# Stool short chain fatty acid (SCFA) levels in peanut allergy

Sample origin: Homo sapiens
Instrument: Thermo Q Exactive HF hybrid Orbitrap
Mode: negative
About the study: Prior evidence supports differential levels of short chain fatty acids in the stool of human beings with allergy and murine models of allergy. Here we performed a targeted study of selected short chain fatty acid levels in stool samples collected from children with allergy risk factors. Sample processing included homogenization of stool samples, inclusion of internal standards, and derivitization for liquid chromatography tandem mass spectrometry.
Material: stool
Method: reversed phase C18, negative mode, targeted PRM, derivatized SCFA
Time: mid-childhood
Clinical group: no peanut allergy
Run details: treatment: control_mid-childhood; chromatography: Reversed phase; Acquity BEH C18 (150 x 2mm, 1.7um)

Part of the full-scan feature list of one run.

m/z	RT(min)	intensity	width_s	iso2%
158.0813	7.79	6.8e3	12	-
259.0207	7.79	6.2e3	6	-
321.1204	7.80	8.3e3	2	-
216.9925	7.80	8.2e3	6	-
295.0210	7.80	7.3e3	10	-
409.0143	7.80	6.4e3	3	-
264.9941	7.81	7.3e3	31	-
208.9838	7.81	7.2e3	4	-
301.1758	7.81	6.1e3	2	-
170.9865	7.81	1.3e4	4	-
373.0104	7.81	1.0e4	35	-
254.9169	7.81	7.2e3	6	-
355.0036	7.81	6.7e3	14	-
155.0116	7.81	6.4e3	6	-
348.9893	7.82	6.7e3	2	-
333.9381	7.82	6.5e3	13	-
315.0948	7.82	6.0e3	2	-
235.8604	7.82	2.2e4	4	-
159.1018	7.82	6.8e3	2	-
190.9929	7.83	1.1e4	1	-
267.9088	7.83	1.1e4	65	-
288.0758	7.83	7.3e3	2	-
297.0003	7.83	6.4e3	2	-
297.1530	7.84	6.6e3	6	-
255.8575	7.84	6.5e3	7	-
274.0202	7.84	6.7e3	16	-
269.8450	7.84	6.5e3	6	-
184.8950	7.84	6.3e3	11	-
285.0367	7.84	6.2e3	5	-
281.0972	7.85	7.1e3	2	-
313.0983	7.85	9.4e3	3	-
350.0126	7.86	2.4e4	19	-
308.1445	7.86	8.5e3	2	-
230.8996	7.86	6.8e3	2	-
183.0067	7.86	6.4e3	6	-
243.0091	7.86	6.2e3	5	-
229.9370	7.86	6.8e3	3	-
242.8744	7.86	6.1e3	5	-
296.1079	7.87	2.6e4	3	-
286.0793	7.87	9.6e3	3	-
235.8633	7.87	1.3e4	2	-
273.0004	7.87	6.5e3	4	-
343.0223	7.87	5.9e3	9	-
329.9551	7.88	2.2e4	12	-
321.9233	7.88	1.0e4	11	-
191.0187	7.88	7.6e3	11	-
154.0136	7.88	6.4e3	3	-
331.9521	7.88	1.6e4	12	-
247.0836	7.88	1.0e4	3	-
277.9950	7.88	9.4e3	43	-
314.8508	7.88	7.0e3	16	-
311.0162	7.89	7.7e3	30	-
361.0131	7.89	7.4e3	23	-
293.0893	7.89	1.1e4	3	-
339.9838	7.89	9.9e3	12	-
159.1018	7.89	8.6e3	5	-
179.0706	7.90	7.5e3	8	-
217.0126	7.90	6.0e3	2	-
317.0430	7.91	5.9e3	2	-
265.0107	7.91	9.9e3	49	-
181.0110	7.91	6.0e3	2	-
170.9866	7.91	1.8e4	8	-
346.9973	7.91	7.6e3	13	-
352.8721	7.91	6.7e3	11	-
355.0036	7.91	6.4e3	6	-
264.9873	7.92	7.9e3	25	-
231.0084	7.92	7.6e3	35	-
235.8612	7.92	2.2e4	3	-
308.8901	7.92	1.8e4	4	-
174.9140	7.92	9.8e3	2	-
322.9976	7.92	8.2e3	7	-
248.9791	7.92	8.1e3	9	-
328.9477	7.92	6.7e3	3	-
222.8989	7.92	6.5e3	4	-
184.0244	7.93	2.1e4	3	-
310.8871	7.93	1.2e4	3	-
223.0913	7.93	1.1e4	2	-
287.0161	7.93	9.4e3	12	-
206.0067	7.93	7.4e3	2	-
332.0890	7.93	1.9e4	3	-
201.0148	7.93	1.0e4	4	-
266.9478	7.93	1.0e4	4	-
193.0864	7.93	7.2e3	2	-
190.9930	7.94	1.2e4	5	-
233.0041	7.94	1.2e4	14	-
322.0601	7.94	8.9e3	2	-
154.0136	7.94	6.2e3	5	-
195.0244	7.94	6.1e3	8	-
237.9446	7.94	5.9e3	2	-
193.0500	7.94	5.9e3	8	-
252.0124	7.94	5.9e3	3	-
436.8772	7.94	7.3e3	3	-
220.0724	7.94	1.8e4	3	-
314.8509	7.95	5.9e3	2	-
249.9637	7.96	7.5e3	15	-
225.0152	7.96	7.5e3	19	-
377.0078	7.96	6.2e3	2	-
185.0272	7.96	6.0e3	4	-
211.8304	7.96	6.9e3	2	-
288.9366	7.96	5.9e3	2	-
320.9979	7.97	1.0e4	8	-
377.0444	7.97	6.7e3	3	-
391.0017	7.97	5.9e3	5	-
273.0004	7.97	6.0e3	5	-
327.0474	7.98	6.0e3	2	-
151.0391	7.98	6.4e3	4	-
233.0240	7.98	6.3e3	4	-
170.9865	7.98	1.4e4	1	-
300.9915	7.98	1.0e4	8	-
224.9953	7.99	1.5e4	19	-
248.0676	7.99	1.3e4	3	-
219.0447	7.99	1.3e4	50	-
215.1285	7.99	1.1e4	8	-
319.9262	7.99	1.1e4	12	-
191.0189	7.99	7.8e3	2	-
297.0167	7.99	7.7e3	2	-
361.0131	7.99	7.1e3	3	-
293.0058	7.99	6.8e3	13	-
436.8772	7.99	6.4e3	2	-
229.1309	7.99	1.9e4	3	-
174.9139	7.99	9.4e3	5	-
174.9979	7.99	8.8e3	2	-
405.0006	7.99	7.8e3	13	-
180.9228	8.00	2.6e4	63	-
235.8610	8.00	2.4e4	6	-
346.1045	8.00	1.3e4	2	-
236.7584	8.00	8.9e3	3	-
292.9866	8.00	8.8e3	36	-
207.8773	8.00	8.7e3	9	-
309.8701	8.00	7.5e3	3	-
336.0758	8.00	1.6e4	2	-
358.9952	8.00	1.2e4	2	-
155.9305	8.00	8.3e3	67	-
445.0319	8.00	7.3e3	9	-
372.9023	8.00	6.1e3	3	-
170.9864	8.01	1.5e4	1	-
315.8332	8.01	1.4e4	36	-
302.9909	8.01	1.4e4	81	-
240.9902	8.01	1.1e4	13	-
395.0348	8.01	1.0e4	33	-
229.1320	8.01	2.4e4	2	-
207.0245	8.01	9.3e3	11	-
202.9932	8.01	8.6e3	40	-
218.9882	8.02	1.7e4	1	-
381.0192	8.02	1.6e4	56	-
371.0154	8.02	1.4e4	3	-
413.0255	8.02	1.3e4	16	-
315.0072	8.02	1.2e4	14	-
387.0100	8.02	1.0e4	7	-
237.1320	8.02	2.1e4	2	-
187.0181	8.02	1.9e4	10	-
368.1291	8.02	1.7e4	2	-
150.9459	8.02	1.4e4	2	-
334.0251	8.03	2.4e4	4	-
431.0160	8.03	1.6e4	3	-
297.0366	8.03	1.5e4	2	-
174.9966	8.03	1.2e4	16	-
301.0481	8.03	1.0e4	11	-
294.0981	8.04	2.5e4	4	-
263.1571	8.04	2.4e4	3	-
313.1234	8.04	2.3e4	4	-
288.9916	8.04	2.3e4	14	-
303.0274	8.04	2.2e4	4	-
289.0998	8.04	2.3e4	4	-
333.0346	8.04	2.3e4	3	-
204.9889	8.04	2.1e4	8	-
301.1232	8.04	1.9e4	4	-
218.9881	8.04	1.7e4	4	-
345.0377	8.04	1.7e4	3	-
199.0019	8.04	1.2e4	17	-
403.1128	8.04	1.2e4	4	-
436.0219	8.05	2.2e4	3	-
263.0052	8.05	2.1e4	4	-
239.0145	8.05	2.1e4	13	-
307.0314	8.05	2.1e4	4	-
304.9143	8.05	1.9e4	3	-
446.9060	8.05	1.8e4	5	-
396.8910	8.05	1.8e4	3	-
212.9976	8.05	1.4e4	7	-
335.0335	8.05	2.7e4	4	-
490.1992	8.05	2.3e4	3	-
207.0045	8.05	1.5e4	7	-
267.0097	8.06	2.6e4	7	-
427.9885	8.06	1.6e4	4	-
324.9987	8.07	2.3e4	5	-
305.0335	8.07	2.2e4	5	-
283.9132	8.07	2.2e4	5	-
289.0317	8.07	1.9e4	71	-
170.9865	8.07	1.9e4	3	-
362.9412	8.07	9.3e3	3	-
301.0479	8.08	1.4e4	3	-
277.8767	8.08	1.7e4	5	-
181.9757	8.08	1.5e4	21	-
257.0253	8.08	1.2e4	3	-
170.9864	8.09	1.6e4	1	-
256.9854	8.09	1.4e4	4	-
356.8307	8.09	1.4e4	7	-
335.0137	8.09	1.3e4	5	-
172.8295	8.09	1.1e4	3	-
287.0160	8.09	1.0e4	4	-
308.1253	8.09	9.1e3	2	-
235.9902	8.09	2.5e4	6	-
280.0938	8.09	2.3e4	3	-
190.8877	8.09	2.1e4	20	-
213.1038	8.09	1.6e4	6	-
163.9404	8.09	1.3e4	6	-
253.8605	8.09	1.0e4	3	-
225.9155	8.09	9.2e3	3	-
248.0675	8.09	8.6e3	2	-
241.8916	8.09	1.7e4	5	-
168.8354	8.09	9.4e3	3	-
263.8894	8.10	2.6e4	4	-
171.8301	8.10	2.0e4	3	-
173.8283	8.10	1.5e4	3	-
153.9323	8.10	1.3e4	5	-
272.8989	8.10	8.0e3	2	-
193.0087	8.10	2.5e4	61	-
160.9345	8.10	2.3e4	7	-
267.8480	8.10	2.1e4	5	-
317.0070	8.10	1.7e4	3	-
202.9859	8.10	1.5e4	3	-
304.9172	8.10	8.9e3	2	-
156.8939	8.10	8.6e3	4	-
201.9056	8.10	8.6e3	4	-
185.0061	8.10	8.5e3	2	-
319.9261	8.10	8.1e3	2	-
179.0342	8.10	7.7e3	3	-
201.0539	8.10	7.5e3	2	-
184.8949	8.10	7.0e3	3	-
247.0199	8.10	6.1e3	3	-
170.8324	8.11	1.6e4	4	-
258.9160	8.11	1.5e4	6	-
331.9521	8.11	1.2e4	3	-
229.8736	8.11	1.2e4	4	-
203.8438	8.11	1.2e4	2	-
442.8940	8.11	1.1e4	4	-
219.8451	8.11	9.8e3	2	-
251.8634	8.11	9.7e3	2	-
339.9086	8.11	9.6e3	2	-
369.0191	8.11	8.4e3	2	-
256.8463	8.11	6.6e3	3	-
235.8611	8.11	2.3e4	2	-
329.9551	8.11	1.8e4	4	-
265.9105	8.11	1.7e4	5	-
162.8382	8.11	1.1e4	4	-
228.9021	8.11	1.0e4	3	-
248.0799	8.11	9.1e3	3	-
215.0130	8.11	8.9e3	3	-
248.9791	8.11	8.1e3	3	-
365.0078	8.11	6.5e3	2	-
259.8161	8.12	1.3e4	5	-
234.9113	8.12	9.5e3	2	-
207.0245	8.12	9.2e3	2	-
197.0753	8.12	9.2e3	3	-
356.9992	8.12	8.7e3	4	-
243.0058	8.12	8.2e3	2	-
350.8584	8.12	1.2e4	4	-
160.8411	8.12	1.1e4	5	-
236.7587	8.12	1.1e4	3	-
301.0314	8.12	7.1e3	1	-
265.1090	8.12	1.7e4	3	-
209.9208	8.12	1.3e4	2	-
309.8565	8.12	1.3e4	4	-
153.8676	8.12	1.0e4	3	-
228.1253	8.12	1.0e4	3	-
362.1722	8.12	9.3e3	3	-
278.9898	8.12	6.8e3	2	-
235.9902	8.13	2.4e4	9	-
255.0639	8.13	1.2e4	2	-
320.9976	8.13	1.2e4	3	-
185.0061	8.13	8.3e3	1	-
326.1876	8.13	1.3e4	3	-
160.8918	8.13	1.3e4	2	-
254.9168	8.13	9.5e3	2	-
353.1297	8.13	9.5e3	1	-
339.1999	8.13	9.3e3	4	-
295.0209	8.13	7.6e3	2	-
324.9987	8.14	2.5e4	4	-
264.0624	8.14	1.8e4	2	-
207.9841	8.14	8.6e3	4	-
333.8982	8.14	8.5e3	2	-
219.9498	8.14	2.3e4	35	-
293.8848	8.14	1.4e4	4	-
320.8909	8.14	1.0e4	4	-
311.0162	8.14	9.5e3	3	-
445.0318	8.14	7.4e3	2	-
235.8611	8.15	2.4e4	5	-
171.0067	8.15	2.2e4	13	-
305.0334	8.15	2.0e4	2	-
289.0999	8.15	2.0e4	5	-
186.9287	8.15	1.5e4	3	-
265.0860	8.15	1.4e4	2	-
290.0371	8.15	1.3e4	2	-
201.9319	8.15	1.1e4	4	-
273.0003	8.15	1.1e4	5	-
229.0101	8.15	2.6e4	46	-
452.9230	8.15	2.1e4	13	-
203.0132	8.15	2.0e4	67	-
313.0318	8.15	1.7e4	9	-
263.0148	8.15	1.6e4	2	-
373.0107	8.15	1.5e4	6	-
186.9981	8.15	1.4e4	8	-
435.1189	8.15	1.4e4	1	-
207.8771	8.15	1.1e4	5	-
369.0188	8.15	9.3e3	1	-
209.1118	8.16	2.8e4	4	-
467.1250	8.16	2.7e4	3	-
317.0034	8.16	2.6e4	4	-
361.9982	8.16	2.1e4	3	-
171.0654	8.16	1.8e4	6	-
263.0048	8.16	1.7e4	4	-
285.0167	8.16	1.7e4	3	-
313.0117	8.16	1.7e4	3	-
395.0199	8.16	1.5e4	2	-
371.0149	8.16	1.5e4	3	-
403.1125	8.16	1.5e4	4	-
325.0321	8.16	1.3e4	6	-
152.9959	8.16	2.4e4	3	-
283.0210	8.16	2.2e4	13	-
301.1231	8.16	2.0e4	4	-
254.9898	8.16	2.0e4	5	-
427.9884	8.16	2.0e4	2	-
385.1221	8.16	1.5e4	2	-
214.9944	8.17	2.6e4	37	-
260.0776	8.17	2.4e4	4	-
334.0250	8.17	2.2e4	4	-
190.9930	8.17	2.1e4	12	-
263.1568	8.17	2.1e4	2	-
301.9183	8.17	1.7e4	67	-
292.0108	8.17	1.6e4	6	-
219.0082	8.17	1.2e4	8	-
159.9809	8.17	1.1e4	66	-
152.0455	8.17	2.7e4	4	-
313.1235	8.17	2.6e4	3	-
224.2129	8.17	2.6e4	3	-
240.9285	8.17	2.4e4	5	-
448.2032	8.17	2.3e4	3	-
363.0286	8.17	1.9e4	5	-
279.9547	8.17	1.7e4	60	-
294.9532	8.17	1.7e4	8	-
345.0377	8.17	1.6e4	4	-
189.9205	8.17	1.3e4	7	-
154.9952	8.17	1.1e4	29	-
224.0925	8.18	2.4e4	3	-
484.1797	8.18	2.2e4	3	-
264.0781	8.18	2.0e4	4	-
299.0161	8.18	1.9e4	53	-
265.9106	8.18	1.9e4	63	-
178.9930	8.18	1.8e4	6	-
282.9496	8.18	1.8e4	35	-
174.9255	8.18	1.5e4	12	-
166.9070	8.18	1.2e4	15	-
333.0345	8.18	1.2e4	3	-
187.0381	8.18	2.1e4	5	-
170.9866	8.18	2.0e4	6	-
162.8925	8.18	1.8e4	55	-
253.0302	8.18	1.7e4	3	-
310.0014	8.18	1.7e4	8	-
329.0066	8.18	1.6e4	3	-
196.9464	8.18	1.5e4	8	-
396.8911	8.18	1.3e4	7	-
174.9139	8.18	1.2e4	12	-
182.1006	8.19	2.1e4	4	-
267.0098	8.19	1.7e4	25	-
262.9759	8.19	1.5e4	3	-
400.0141	8.19	1.4e4	4	-
313.0317	8.19	1.7e4	17	-
277.8767	8.19	1.5e4	63	-
258.9159	8.19	1.4e4	61	-
234.1579	8.19	9.6e3	23	-
262.9117	8.19	2.6e4	78	-
298.9960	8.19	2.3e4	6	-
272.9804	8.19	1.6e4	19	-
162.9979	8.19	1.2e4	4	-
160.8918	8.20	1.3e4	5	-
186.9288	8.20	1.2e4	40	-
297.0003	8.20	1.1e4	6	-
320.9766	8.21	2.3e4	3	-
226.9176	8.21	1.6e4	9	-
350.0126	8.21	1.5e4	3	-
173.0811	8.21	1.2e4	59	-
188.8870	8.21	1.1e4	15	-
231.0080	8.21	9.6e3	5	-
171.8304	8.21	2.3e4	2	-
242.9895	8.21	1.9e4	32	-
207.0245	8.21	1.2e4	30	-
207.0046	8.21	1.1e4	11	-
215.0131	8.21	1.0e4	15	-
375.8780	8.21	1.0e4	60	-
187.8729	8.21	9.9e3	41	-
159.9382	8.21	9.1e3	4	-
235.0033	8.21	8.6e3	38	-
343.9061	8.21	7.9e3	14	-
218.9883	8.21	1.7e4	6	-
228.9079	8.21	1.2e4	3	-
236.7587	8.21	1.1e4	3	-
234.9340	8.21	9.4e3	47	-
366.0863	8.21	8.6e3	1	-
170.9863	8.22	1.4e4	2	-
315.8332	8.22	1.1e4	60	-
